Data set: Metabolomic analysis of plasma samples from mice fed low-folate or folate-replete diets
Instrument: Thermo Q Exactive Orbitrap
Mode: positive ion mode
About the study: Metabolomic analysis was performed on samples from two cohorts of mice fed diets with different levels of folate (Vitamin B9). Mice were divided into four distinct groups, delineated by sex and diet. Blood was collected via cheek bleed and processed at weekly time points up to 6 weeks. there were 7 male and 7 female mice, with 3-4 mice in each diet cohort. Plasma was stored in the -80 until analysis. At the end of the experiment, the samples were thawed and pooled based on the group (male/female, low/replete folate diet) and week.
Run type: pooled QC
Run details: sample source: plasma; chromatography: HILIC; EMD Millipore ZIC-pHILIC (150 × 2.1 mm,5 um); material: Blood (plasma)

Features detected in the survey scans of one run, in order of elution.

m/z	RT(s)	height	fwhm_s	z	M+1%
758.717	519	2.0e5	16	-	-
709.071	519	1.6e5	7	-	-
336.053	519	1.6e5	7	-	-
448.050	519	1.6e5	7	-	-
130.050	519	1.3e5	19	-	-
444.056	521	1.9e5	8	-	-
187.108	521	1.7e5	14	-	-
499.057	521	1.6e5	8	-	-
398.058	521	1.2e5	6	-	-
212.128	521	1.0e5	11	-	-
283.952	521	8.8e4	5	-	-
490.120	522	4.4e5	6	-	-
212.081	522	3.6e5	27	-	-
379.051	522	2.6e5	8	-	-
85.028	522	2.2e5	9	-	-
489.124	522	1.9e5	5	-	-
276.074	522	1.3e5	9	-	-
343.005	522	1.0e5	7	-	-
162.076	523	2.8e5	23	-	-
988.811	523	2.7e5	8	-	-
853.371	523	2.7e5	27	-	-
385.150	523	2.7e5	15	-	-
145.050	523	2.3e5	13	-	-
387.149	523	1.7e5	7	-	-
234.097	523	1.7e5	8	-	-
174.076	523	1.4e5	7	-	-
323.000	524	5.2e5	9	-	-
495.076	524	5.0e5	11	-	-
292.035	524	2.8e5	13	-	-
494.079	524	2.8e5	15	-	-
782.015	524	2.6e5	8	-	-
826.269	524	2.0e5	9	-	-
230.113	524	1.4e5	7	-	-
322.004	524	1.3e5	6	-	-
824.377	524	1.1e5	11	-	-
274.090	525	2.8e5	8	-	-
308.028	525	2.4e5	8	-	-
518.115	525	2.1e5	8	-	-
824.545	525	2.0e5	7	-	-
189.123	525	1.5e5	5	-	-
